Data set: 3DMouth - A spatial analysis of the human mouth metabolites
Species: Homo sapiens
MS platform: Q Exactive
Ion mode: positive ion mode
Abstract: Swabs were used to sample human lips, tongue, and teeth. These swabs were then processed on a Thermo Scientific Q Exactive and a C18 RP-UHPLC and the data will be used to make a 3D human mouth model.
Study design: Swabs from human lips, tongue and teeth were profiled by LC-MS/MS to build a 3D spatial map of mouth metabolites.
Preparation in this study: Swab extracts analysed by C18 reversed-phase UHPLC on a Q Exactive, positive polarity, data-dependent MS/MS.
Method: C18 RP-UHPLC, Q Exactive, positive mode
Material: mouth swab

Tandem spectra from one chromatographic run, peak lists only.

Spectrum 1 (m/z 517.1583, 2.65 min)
```text
301.0591 ... 100
302.0625 ... 15
319.0696 ... 33
320.0728 ... 5
```

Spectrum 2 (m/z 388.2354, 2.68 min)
```text
83.0496 ... 3
95.0163 ... 6
103.0757 ... 100
104.0790 ... 6
109.0317 ... 9
111.0442 ... 7
135.0471 ... 25
147.0471 ... 17
147.1014 ... 43
148.1044 ... 3
155.0701 ... 41
173.0807 ... 14
179.0733 ... 6
191.0733 ... 4
217.1068 ... 8
235.0988 ... 5
353.1982 ... 4
```

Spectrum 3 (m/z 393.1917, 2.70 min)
```text
149.0232 ... 13
150.0287 ... 7
151.0305 ... 1
155.0721 ... 1
167.0335 ... 1
213.1099 ... 2
217.1086 ... 1
236.0839 ... 1
239.0889 ... 2
257.1355 ... 10
258.1436 ... 1
375.1805 ... 1
393.1909 ... 100
```

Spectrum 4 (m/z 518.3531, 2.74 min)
```text
87.0445 ... 7
89.0601 ... 79
90.0634 ... 4
103.0756 ... 100
104.0789 ... 6
133.0858 ... 71
134.0892 ... 4
147.1014 ... 47
148.1048 ... 4
177.1120 ... 24
221.1382 ... 4
301.0589 ... 15
302.0623 ... 17
319.0696 ... 5
320.0730 ... 5
473.2950 ... 17
474.2987 ... 5
518.3530 ... 32
```

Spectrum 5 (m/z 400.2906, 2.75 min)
```text
87.0446 ... 6
89.0601 ... 63
103.0756 ... 100
123.0917 ... 8
133.0858 ... 49
140.0679 ... 7
147.1014 ... 37
149.0706 ... 12
177.1119 ... 14
192.0764 ... 5
193.0969 ... 25
253.1642 ... 10
327.2011 ... 5
385.2422 ... 16
400.2898 ... 24
```

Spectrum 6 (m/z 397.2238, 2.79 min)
```text
77.0067 ... 4
89.0601 ... 5
95.0163 ... 21
101.0612 ... 3
103.0757 ... 100
104.0802 ... 5
109.0319 ... 9
121.0330 ... 5
123.0933 ... 3
135.0472 ... 8
145.0698 ... 3
147.0470 ... 20
147.1015 ... 10
165.0598 ... 4
191.0732 ... 5
```

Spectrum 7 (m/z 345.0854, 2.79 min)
```text
119.0031 ... 4
137.0139 ... 1
145.0190 ... 2
155.0722 ... 2
163.0277 ... 14
181.0380 ... 4
189.0460 ... 10
207.0538 ... 28
208.0574 ... 2
214.0699 ... 2
235.0483 ... 1
236.0802 ... 10
273.1049 ... 3
299.0800 ... 5
301.0969 ... 1
317.0902 ... 5
318.0943 ... 1
345.0853 ... 100
```

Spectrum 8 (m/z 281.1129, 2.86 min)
```text
89.0602 ... 26
107.0705 ... 29
121.0761 ... 3
147.0551 ... 11
149.0709 ... 5
175.0501 ... 17
193.0608 ... 5
193.0970 ... 28
194.1006 ... 3
219.0762 ... 100
220.0795 ... 16
237.0867 ... 39
238.0899 ... 6
```

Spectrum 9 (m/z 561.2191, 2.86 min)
```text
89.0601 ... 29
103.0756 ... 6
107.0705 ... 50
133.0858 ... 3
147.0550 ... 3
175.0499 ... 7
193.0606 ... 6
193.0969 ... 20
219.0761 ... 100
220.0794 ... 14
237.0866 ... 55
238.0898 ... 7
281.1127 ... 43
282.1159 ... 7
```

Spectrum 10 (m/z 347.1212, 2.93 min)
```text
155.0720 ... 1
175.0476 ... 1
232.0689 ... 1
303.1366 ... 1
347.1209 ... 100
```

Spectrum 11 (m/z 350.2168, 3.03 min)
```text
83.0501 ... 4
89.0609 ... 4
99.0450 ... 4
101.0608 ... 3
111.0444 ... 31
129.0561 ... 13
149.0707 ... 41
155.0701 ... 64
156.0760 ... 3
173.0832 ... 43
185.0806 ... 50
203.0912 ... 26
217.1068 ... 23
245.1052 ... 5
261.1371 ... 5
305.1591 ... 100
306.1667 ... 9
350.2166 ... 93
```

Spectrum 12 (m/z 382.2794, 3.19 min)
```text
85.0660 ... 4
87.0445 ... 12
89.0603 ... 10
103.0757 ... 47
111.0456 ... 4
129.0927 ... 11
133.0860 ... 7
147.1034 ... 16
155.0702 ... 14
163.0300 ... 5
173.0808 ... 17
173.1199 ... 5
174.0870 ... 5
217.1066 ... 11
218.1141 ... 4
273.0691 ... 13
365.1718 ... 6
382.2794 ... 100
```
